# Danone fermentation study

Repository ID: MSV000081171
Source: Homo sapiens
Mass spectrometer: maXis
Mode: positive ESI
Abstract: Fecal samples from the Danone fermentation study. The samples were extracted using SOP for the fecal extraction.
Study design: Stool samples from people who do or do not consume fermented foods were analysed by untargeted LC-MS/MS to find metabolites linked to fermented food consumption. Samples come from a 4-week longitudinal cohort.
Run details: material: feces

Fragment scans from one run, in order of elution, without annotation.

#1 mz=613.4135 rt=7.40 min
20-100%: 613.4099. 5-20%: 89.0584; 117.0910; 175.1302; 186.1241; 283.2646; 323.2551; 610.4365; 611.4169; 611.4982. 0-5%: 87.0444; 223.2422; 225.1217; 273.1931.

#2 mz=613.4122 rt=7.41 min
20-100%: 613.4169. 5-20%: 117.0941; 186.1255; 273.1920; 283.2622; 295.2331; 317.1703; 503.1844; 610.4432; 611.4385. 0-5%: 119.1021; 280.2709; 396.3759; 562.7860.

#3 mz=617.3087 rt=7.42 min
20-100%: 617.3087. 5-20%: 117.0907; 177.0320; 179.0699; 189.1192; 207.0686; 259.0296; 279.2103; 315.0906; 425.3452; 561.2365; 613.4285; 614.4218; 615.4400.

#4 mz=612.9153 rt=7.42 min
20-100%: 612.9187. 5-20%: 99.0133; 109.0991; 117.0884; 179.0693; 195.0531; 315.0982; 517.4681; 595.2992; 601.4119; 609.4307; 609.4918; 611.3638; 611.4066.

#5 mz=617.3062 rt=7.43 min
20-100%: 617.3090. 5-20%: 269.1337; 315.0969; 613.9262; 614.4307; 615.4402. 0-5%: 195.0610; 275.0222; 279.1635; 317.1701; 331.0855; 333.1003; 601.4165; 613.3856.

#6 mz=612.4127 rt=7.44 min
20-100%: 612.4150. 5-20%: 186.1247; 215.1475; 563.3823; 609.3464. 0-5%: 117.0898; 135.1146; 203.0625; 317.1813; 433.9688; 593.4291; 609.4503; 610.3440; 610.4387.

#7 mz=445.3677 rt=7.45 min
20-100%: 427.3552; 445.3704. 5-20%: 85.1020; 123.1200; 135.0796; 145.1020; 159.1142; 173.0966; 175.1193; 191.1048; 287.1926; 428.3568; 443.3176. 0-5%: 122.1059.

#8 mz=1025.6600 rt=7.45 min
20-100%: 1025.6613. 5-20%: 87.0434; 921.5281; 979.6773; 980.6609; 981.6608; 1021.6470; 1021.6921; 1022.7084. 0-5%: 335.2160; 617.3038; 921.5965; 1007.2827; 1023.6572.

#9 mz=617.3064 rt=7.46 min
20-100%: 617.3121. 5-20%: 179.0692; 257.0045; 259.0360; 269.1369; 315.0992; 332.0922; 389.1678; 546.8750; 561.2332; 614.3793; 614.4177; 614.4492; 615.4299.

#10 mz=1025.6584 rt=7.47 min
20-100%: 1025.6595. 5-20%: 87.0433; 551.3243; 1021.7114. 0-5%: 142.9472; 468.3451; 524.3912; 615.2507; 664.3962; 672.1539; 685.4491; 979.6459; 980.6688; 1022.7078.

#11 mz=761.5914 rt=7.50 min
20-100%: 403.2819; 404.2861. 5-20%: 381.2935. 0-5%: 337.1045; 365.1411; 382.2982; 405.2815; 759.4313; 759.5091.

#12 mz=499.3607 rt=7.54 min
20-100%: 497.3649; 499.3611. 5-20%: 457.3252; 461.3203; 497.2776. 0-5%: 142.9478; 148.0814; 151.0923; 213.1698; 257.1505; 279.1567; 325.1394; 496.5780; 497.5090.

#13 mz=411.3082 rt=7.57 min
20-100%: 411.3065. 5-20%: 105.0295; 109.1039; 124.0820; 127.1152; 131.0826; 160.1173; 185.1113; 187.1508; 264.2794; 352.2935; 393.0930; 409.2944. 0-5%: 188.1388.

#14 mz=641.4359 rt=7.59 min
20-100%: 641.4388. 5-20%: 117.0918; 175.1396; 233.1741; 325.1933; 337.1042; 400.2665; 639.4264. 0-5%: 164.0706; 244.1606; 267.1959; 325.1636; 514.3737; 579.4041.

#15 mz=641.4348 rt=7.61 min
20-100%: 641.4357. 5-20%: 81.0297; 101.0709; 175.1356; 186.1267; 215.1493; 244.1602; 273.1822; 337.1029; 639.4567. 0-5%: 117.0891; 325.2040; 357.2816; 389.2562.

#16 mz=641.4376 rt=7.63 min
20-100%: 641.4377. 5-20%: 157.1020; 242.2846; 630.4484; 630.9485; 638.4220; 638.9656; 639.4550. 0-5%: 117.0889; 133.1007; 313.2004; 505.3380; 625.4754; 638.3415.

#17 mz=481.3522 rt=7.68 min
20-100%: 481.3515. 5-20%: 97.0988; 119.0878; 125.0970; 189.1114; 478.3741; 479.3510. 0-5%: 142.9533; 196.0845; 245.1523; 254.1003; 339.2986; 441.3970; 478.4948.

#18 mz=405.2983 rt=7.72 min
20-100%: 405.2971. 0-5%: 125.0160; 129.0212; 149.1331; 163.0251; 163.0815; 171.1259; 295.2406; 303.2376; 315.2177; 317.1281; 337.1010; 362.3335; 368.3071.

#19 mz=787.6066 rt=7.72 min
20-100%: 184.0746; 405.2952; 785.5690. 5-20%: 337.1013; 365.1317; 401.2649; 406.3170; 407.3137; 467.3488; 473.3185; 687.4685; 783.5170; 784.4973; 785.5052.

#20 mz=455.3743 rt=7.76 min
20-100%: 455.3698. 5-20%: 95.0839; 111.0818; 157.1177; 191.1781; 231.1380; 287.1955; 305.1540; 343.3058; 395.3316; 435.2889; 452.4873; 453.3556; 453.5212.

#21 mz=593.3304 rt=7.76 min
20-100%: 591.3331; 593.3310. 5-20%: 85.1050; 142.9480; 279.2348; 283.1250; 408.8555; 413.3866; 453.1353; 537.2817; 560.4847; 590.4057. 0-5%: 101.0630; 222.1389.

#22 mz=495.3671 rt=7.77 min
20-100%: 495.3702. 5-20%: 83.0847; 151.1119; 155.0170; 172.0715; 183.1765; 263.2513; 279.2016; 295.2295; 431.1440; 474.9013; 475.3694; 493.3651; 493.5421.

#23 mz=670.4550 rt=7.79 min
20-100%: 670.4521. 5-20%: 215.1470; 667.3792; 667.4606; 667.5215; 667.9800; 668.4660; 668.5053. 0-5%: 117.0907; 175.1356; 227.1302; 498.5806; 603.9293; 660.9977.

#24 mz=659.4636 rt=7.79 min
20-100%: 81.0303; 117.0908; 175.1318; 186.1271; 309.2793. 5-20%: 157.1060; 215.1441; 233.1768; 244.1675; 505.3416; 522.5399; 656.4576; 657.4476; 659.4725.

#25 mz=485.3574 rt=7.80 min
20-100%: 485.3593. 5-20%: 99.0835; 125.0687; 171.1058; 181.1248; 209.0821; 408.1054; 415.2436; 430.2979; 447.3798; 465.3986; 482.3644; 483.2339; 483.3551.

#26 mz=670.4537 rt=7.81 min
20-100%: 670.4581. 5-20%: 117.0905; 175.1347; 215.1423; 659.9658; 667.4910; 667.5243; 667.9724; 668.4775. 0-5%: 187.1326; 244.1680; 331.2368; 660.4590; 667.4485.

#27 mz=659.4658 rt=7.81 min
20-100%: 99.0769; 117.0897; 175.1322; 186.1257; 215.1439; 233.1768; 244.1658; 255.1679; 656.5273; 657.4280; 657.4792; 657.5315. 5-20%: 273.6963; 523.3903.

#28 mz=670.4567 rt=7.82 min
20-100%: 670.4586. 5-20%: 117.0900; 175.1342; 186.1242; 215.1497; 244.1657; 667.5064; 667.9845; 668.4890. 0-5%: 273.1877; 311.3050; 337.1115; 667.3951; 668.3905.

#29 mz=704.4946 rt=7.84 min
20-100%: 540.4642; 542.4446; 543.4484. 5-20%: 140.0686; 156.1026; 158.0806; 176.0910; 365.1374; 524.4383; 541.4653; 544.4554; 701.4445; 701.5374; 702.5132.

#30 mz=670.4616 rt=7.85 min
20-100%: 670.4562. 5-20%: 159.1344; 175.1308; 186.1246; 233.1727; 273.1836; 302.2049; 389.2458; 667.4343; 667.5035; 668.4786. 0-5%: 87.0425; 117.0879; 345.2527.

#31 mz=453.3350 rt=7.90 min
20-100%: 453.3326. 5-20%: 110.1011; 203.1811; 221.1517; 247.1650; 427.3521; 451.3524. 0-5%: 163.1174; 299.2164; 345.1668; 360.4179; 416.4479; 419.1654; 428.3649.

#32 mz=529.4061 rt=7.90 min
20-100%: 529.4092. 5-20%: 133.0965; 135.1166; 468.3182; 527.3657. 0-5%: 91.0554; 101.0945; 124.1230; 128.0778; 159.1112; 175.1230; 196.0210; 253.1389; 522.5458.

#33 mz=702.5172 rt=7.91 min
20-100%: 138.0928; 337.1003; 540.4649; 541.4614; 699.4919; 699.9904; 702.5122. 5-20%: 191.1142; 295.0277; 338.1169; 365.1373; 522.4434; 685.4958; 700.4753.

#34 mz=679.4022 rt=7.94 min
20-100%: 337.1049; 365.1368; 366.1412; 677.4178; 679.4078. 5-20%: 87.0452; 117.0943; 175.1343; 337.0514; 338.1092; 536.5396. 0-5%: 184.0796; 229.0992; 483.2496.

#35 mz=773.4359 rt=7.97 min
20-100%: 337.1033; 459.3241; 460.3268. 5-20%: 461.3293. 0-5%: 296.2636; 338.1037; 463.3702; 769.4763; 769.5489; 771.5175; 773.4323.

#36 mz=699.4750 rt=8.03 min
20-100%: 699.4773. 5-20%: 117.0906; 175.1345; 186.1245; 696.9944. 0-5%: 215.1410; 233.1741; 244.1720; 429.2832; 563.3834; 679.4487; 696.4739; 697.4945; 697.5423.

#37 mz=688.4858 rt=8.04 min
20-100%: 117.0904; 175.1330; 186.1234; 244.1675; 530.4738; 685.4651. 5-20%: 157.1048; 215.1500; 233.1779; 273.1836; 302.2085; 447.2922; 505.3347; 512.4693.

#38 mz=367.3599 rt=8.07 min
20-100%: 365.1357. 0-5%: 121.1037; 123.1207; 135.1175; 184.0651; 193.1253; 301.2621; 349.3495; 365.0771.

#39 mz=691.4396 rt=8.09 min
20-100%: 227.1259; 483.3649; 505.3461; 689.4597; 691.4431. 5-20%: 117.0920; 186.1261; 211.0949; 215.1500; 397.2256; 415.2305; 437.2095; 506.3615; 654.4568.

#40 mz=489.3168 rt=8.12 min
20-100%: 487.3545; 489.3210. 5-20%: 96.0862; 157.1177; 163.1501; 189.1062; 221.1449; 238.0104; 364.3249; 376.7928; 441.3258; 447.2990; 473.2466; 473.3543.

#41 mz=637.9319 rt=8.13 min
20-100%: 87.0446; 203.1255; 437.3474; 617.9047; 635.4399; 636.4208; 637.9410. 5-20%: 167.1078; 200.1151; 233.1737; 287.1877; 313.2679; 571.2733; 635.9595.

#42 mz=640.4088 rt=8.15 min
20-100%: 87.0439; 638.4282; 640.4116. 5-20%: 200.1198; 203.1329; 229.1528; 261.1735; 337.1024; 637.4072; 637.4673; 637.5408; 637.9308; 638.3707; 638.5446.

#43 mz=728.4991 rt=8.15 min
20-100%: 728.5004. 5-20%: 99.0805; 108.0821; 115.0749; 117.0926; 175.1306; 186.1241; 189.1650; 273.1830; 718.0187; 724.6069; 725.6008; 726.0223; 726.5293.

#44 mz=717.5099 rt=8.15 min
20-100%: 99.0792; 117.0912; 175.1338; 186.1218; 215.1446; 227.1277; 244.1694; 302.2191; 337.1058; 338.1097; 429.2837; 554.4744; 715.4824; 715.5423.

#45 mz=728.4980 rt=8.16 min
20-100%: 728.4986. 5-20%: 175.1341; 725.5056; 726.0206; 726.5174. 0-5%: 117.0919; 186.1259; 215.1364; 233.1754; 244.1631; 291.2127; 337.1043; 429.2874; 724.5976.

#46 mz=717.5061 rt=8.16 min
20-100%: 117.0909; 175.1299; 186.1233; 233.1745; 244.1696. 5-20%: 215.1441; 227.1271; 273.1901; 302.7129; 337.1041; 407.2995; 437.2125; 715.5014; 717.5148.

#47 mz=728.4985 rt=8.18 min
20-100%: 728.5026. 5-20%: 117.0894; 726.0193; 726.5179. 0-5%: 175.1322; 215.1421; 244.1628; 273.1878; 291.2143; 302.2064; 371.2382; 724.6017; 725.5387; 725.9575.

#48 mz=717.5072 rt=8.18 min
20-100%: 115.0742; 117.0901; 175.1321; 186.1240; 215.1422; 233.1754; 244.1607; 273.1873; 302.2111; 389.2495; 715.4916. 5-20%: 99.0800; 101.0949; 505.3411.

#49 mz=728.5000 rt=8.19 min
20-100%: 728.4998. 5-20%: 117.0915; 726.0228; 726.5255. 0-5%: 175.1327; 186.1292; 215.1491; 233.1752; 244.1689; 255.1571; 505.3378; 570.4992; 718.0134; 724.6053.

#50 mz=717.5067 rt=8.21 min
20-100%: 117.0903; 175.1342; 186.1247; 215.1462; 233.1765; 244.1725; 447.2889; 621.4136; 715.5374. 5-20%: 81.0317; 87.0431; 302.2095; 389.2393; 505.3365.

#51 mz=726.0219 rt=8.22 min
20-100%: 99.0800; 115.0756; 117.0901; 175.1339; 215.1459; 233.1709; 244.1683; 302.2079; 722.5897; 723.3912; 723.6063; 724.4042; 726.0207. 5-20%: 313.2033.

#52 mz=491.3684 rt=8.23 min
20-100%: 235.1321; 489.3579; 491.3709. 5-20%: 121.1022; 146.8884; 150.1004; 195.0972; 197.1557; 211.0951; 231.0956; 395.6974; 401.2593; 433.3450; 440.3521.

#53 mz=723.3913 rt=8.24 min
20-100%: 115.0742; 117.0884; 157.1221; 721.5117; 721.5880; 723.3925. 5-20%: 101.0658; 108.0869; 215.1496; 244.1637; 331.2348; 580.5656; 611.2859; 715.5424.

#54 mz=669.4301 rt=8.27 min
20-100%: 599.4384; 667.4698; 669.4307. 5-20%: 87.0438; 203.1297; 621.4051; 666.4681; 666.9425. 0-5%: 183.1002; 229.1429; 230.1564; 385.2633; 600.4468; 665.5057.

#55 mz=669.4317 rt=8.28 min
20-100%: 87.0428; 666.9494; 667.4611; 669.4316. 5-20%: 287.1787; 599.4235; 600.4340; 646.4301; 666.4777; 667.5228. 0-5%: 203.1259; 211.0225; 258.1460; 267.1620.

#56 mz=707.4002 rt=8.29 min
20-100%: 365.1361; 707.3979. 5-20%: 117.0913; 175.1334; 184.0729; 337.1022; 577.2481; 651.3274; 704.4652; 705.4685. 0-5%: 233.1784; 338.0995; 366.1375; 505.2815.

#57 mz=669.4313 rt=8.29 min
20-100%: 87.0439; 666.9548; 667.4548; 669.4301. 5-20%: 258.1680; 599.4307; 666.4677. 0-5%: 81.0289; 175.1324; 200.1218; 229.1332; 233.1770; 303.2181; 311.2935.

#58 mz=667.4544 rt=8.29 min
20-100%: 87.0432; 664.4645; 664.5434; 665.4617; 667.4525. 5-20%: 81.0315; 90.9751; 203.1295; 316.2090; 599.4330; 623.4215; 646.9294; 664.9633; 665.5316.

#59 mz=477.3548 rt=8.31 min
20-100%: 477.3559. 5-20%: 249.0677; 362.1826. 0-5%: 150.0823; 177.1100; 189.1369; 284.2096; 333.2830; 337.1062; 373.0418; 419.2372; 459.2706; 475.3373; 475.3838.

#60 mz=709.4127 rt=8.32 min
20-100%: 707.3964; 707.4688; 709.4140. 5-20%: 337.1069; 365.1316; 579.2773; 651.3319. 0-5%: 338.1037; 366.1368; 652.3314; 653.3557; 706.4969; 707.2470; 707.5475.
